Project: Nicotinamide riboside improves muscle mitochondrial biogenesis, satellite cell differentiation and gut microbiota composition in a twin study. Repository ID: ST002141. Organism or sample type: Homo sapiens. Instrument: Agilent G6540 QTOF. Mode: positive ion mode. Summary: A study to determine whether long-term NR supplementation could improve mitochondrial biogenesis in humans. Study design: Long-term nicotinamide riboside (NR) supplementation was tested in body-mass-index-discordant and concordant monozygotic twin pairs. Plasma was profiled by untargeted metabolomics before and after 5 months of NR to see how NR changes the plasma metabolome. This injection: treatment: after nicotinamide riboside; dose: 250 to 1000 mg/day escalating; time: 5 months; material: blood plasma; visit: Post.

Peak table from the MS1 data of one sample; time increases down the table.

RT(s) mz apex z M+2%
51 199.130 9.9e2 - -
51 249.135 9.5e2 - -
51 182.154 8.5e2 - -
51 384.274 8.4e2 - -
51 399.359 8.1e2 - -
51 195.148 8.0e2 - -
51 322.285 7.3e2 - -
51 557.445 6.6e2 - -
51 255.160 6.1e2 - -
51 319.130 6.0e2 - -
51 137.070 5.7e2 - -
51 242.221 4.8e2 - -
51 354.336 4.7e2 - -
51 408.329 4.4e2 - -
52 223.118 2.0e3 - -
52 372.274 6.3e2 - -
52 846.538 5.8e2 - -
52 844.518 4.4e2 - -
52 170.129 4.3e2 - -
52 138.092 2.0e3 - -
52 304.232 1.9e3 - -
52 227.175 1.8e3 - -
52 212.144 1.5e3 - -
52 114.055 1.1e3 - -
52 409.372 8.7e2 - -
52 458.349 7.7e2 - -
52 513.419 7.7e2 - -
52 1358.827 7.1e2 1 -
52 316.321 6.3e2 - -
52 172.169 4.9e2 - -
52 157.169 4.3e2 - -
52 153.139 3.8e2 - -
53 143.118 1.0e3 - -
53 331.249 7.5e2 - -
53 336.217 6.1e2 - -
53 454.372 6.0e2 - -
53 224.177 4.2e2 - -
53 123.055 3.9e2 - -
54 435.235 1.8e3 - -
54 444.368 1.6e3 - -
54 139.123 1.5e3 - -
54 203.064 1.1e3 - -
54 299.141 9.9e2 - -
54 247.108 7.5e2 - -
54 90.935 5.8e2 - -
54 659.511 4.5e2 - -
54 256.264 4.2e2 - -
54 141.103 3.9e2 - -
54 244.191 2.0e3 - -
54 395.356 1.4e3 - -
54 755.359 1.1e3 1 -
54 453.398 1.0e3 - -
54 190.119 9.3e2 - -
54 157.136 9.2e2 - -
54 181.134 9.0e2 - -
54 363.310 8.6e2 - -
54 136.050 4.9e2 - -
55 803.605 2.0e3 1 -
55 448.305 1.7e3 1 -
55 456.332 1.3e3 - -
55 243.135 9.1e2 - -
55 835.664 7.3e2 - -
55 193.143 5.2e2 - -
55 825.681 4.6e2 - -
55 371.328 1.5e3 - -
55 833.651 1.2e3 - -
55 738.354 8.3e2 - -
55 321.217 8.2e2 - -
55 364.142 6.5e2 - -
55 416.179 6.1e2 - -
55 831.641 5.8e2 - -
55 849.623 5.3e2 - -
55 283.176 5.2e2 - -
55 272.234 4.9e2 - -
55 210.158 4.1e2 - -
55 198.158 4.0e2 - -
56 213.125 1.6e3 - -
56 779.605 1.5e3 - -
56 301.119 1.0e3 - -
56 550.409 9.2e2 - -
56 453.341 8.6e2 - -
56 282.277 8.4e2 - -
56 139.050 5.6e2 - -
56 462.319 4.3e2 - -
57 771.634 1.4e3 - -
57 167.074 1.2e3 - -
57 280.240 5.8e2 - -
57 791.599 5.1e2 - -
57 466.750 4.9e2 - -
57 540.447 1.8e3 - -
57 326.196 1.5e3 - -
57 337.143 1.0e3 - -
57 827.671 7.8e2 - -
57 490.228 7.0e2 - -
57 496.171 6.5e2 - -
57 243.206 6.3e2 - -
57 172.097 5.9e2 - -
57 801.661 5.2e2 - -
57 262.254 5.0e2 - -
57 778.592 4.9e2 - -
57 309.294 4.8e2 - -
57 182.985 4.7e2 - -
57 251.183 4.4e2 - -
57 211.143 4.2e2 - -
57 245.194 4.2e2 - -
58 412.308 2.2e3 1 -
58 743.603 2.0e3 - -
58 384.347 1.6e3 - -
58 678.561 1.2e3 - -
58 312.157 9.4e2 - -
58 451.165 9.2e2 - -
58 741.589 5.7e2 - -
58 206.190 5.1e2 - -
58 213.195 5.0e2 - -
58 142.097 4.9e2 - -
59 330.227 2.0e3 - -
59 744.595 1.5e3 - -
59 753.587 1.5e3 1 -
59 745.613 1.4e3 1 -
59 105.954 1.3e3 - -
59 59.060 6.5e2 - -
59 309.299 5.5e2 - -
59 358.091 4.8e2 - -
59 208.168 4.4e2 - -
59 449.215 2.2e3 - -
59 751.571 2.0e3 1 -
59 241.093 1.7e3 - -
59 336.319 1.4e3 - -
59 451.212 1.3e3 - -
59 428.336 1.2e3 - -
59 109.076 6.0e2 - -
59 372.347 5.6e2 - -
59 796.521 4.7e2 - -
59 252.204 4.4e2 - -
59 396.355 4.4e2 - -
60 410.290 1.4e3 - -
60 767.552 1.2e3 - -
60 331.236 1.1e3 - -
60 171.149 5.8e2 - -
60 713.558 5.4e2 - -
60 422.349 4.8e2 - -
60 116.070 2.2e3 - -
60 522.378 2.1e3 1 -
60 537.535 1.2e3 - -
60 312.326 1.2e3 - -
60 173.165 6.6e2 - -
60 590.455 6.4e2 - -
60 828.436 6.3e2 - -
60 90.935 4.9e2 - -
60 209.161 4.6e2 - -
60 410.345 4.6e2 - -
60 153.138 3.9e2 - -
61 144.138 1.9e3 - -
61 723.539 1.6e3 1 -
61 469.393 9.8e2 - -
61 365.345 6.4e2 - -
61 111.091 6.1e2 - -
61 454.373 5.7e2 - -
61 1489.166 5.6e2 - -
61 251.154 5.3e2 - -
61 440.354 4.7e2 - -
62 699.544 1.8e3 1 -
62 1432.156 1.1e3 1 51
62 792.460 8.6e2 1 48
62 1461.138 7.9e2 1 56
62 125.000 7.6e2 - -
62 1430.137 6.8e2 1 -
62 396.326 4.8e2 - -
62 803.493 4.4e2 - -
62 384.274 1.3e3 1 -
62 1402.107 7.8e2 1 -
62 398.373 7.7e2 - -
62 740.517 5.1e2 - -
62 708.495 5.0e2 - -
62 800.475 4.5e2 - -
63 274.201 1.8e3 - -
63 288.213 1.6e3 - -
63 131.162 7.5e2 - -
63 743.539 5.7e2 - -
63 234.222 5.6e2 - -
63 273.217 5.3e2 - -
63 1392.121 5.3e2 1 -
63 122.079 4.0e2 - -
63 180.066 2.1e3 - -
63 1378.108 1.4e3 1 36
63 283.176 9.7e2 - -
63 227.129 6.8e2 - -
63 257.221 6.7e2 - -
63 132.066 5.9e2 - -
63 790.446 4.3e2 - -
63 753.517 4.1e2 1 -
63 585.472 3.8e2 - -
64 739.515 1.2e3 - -
64 1376.097 9.4e2 1 -
64 113.107 7.7e2 - -
64 305.158 7.5e2 - -
64 408.328 6.8e2 - -
64 573.846 5.1e2 - -
64 178.159 4.9e2 - -
64 127.086 4.4e2 - -
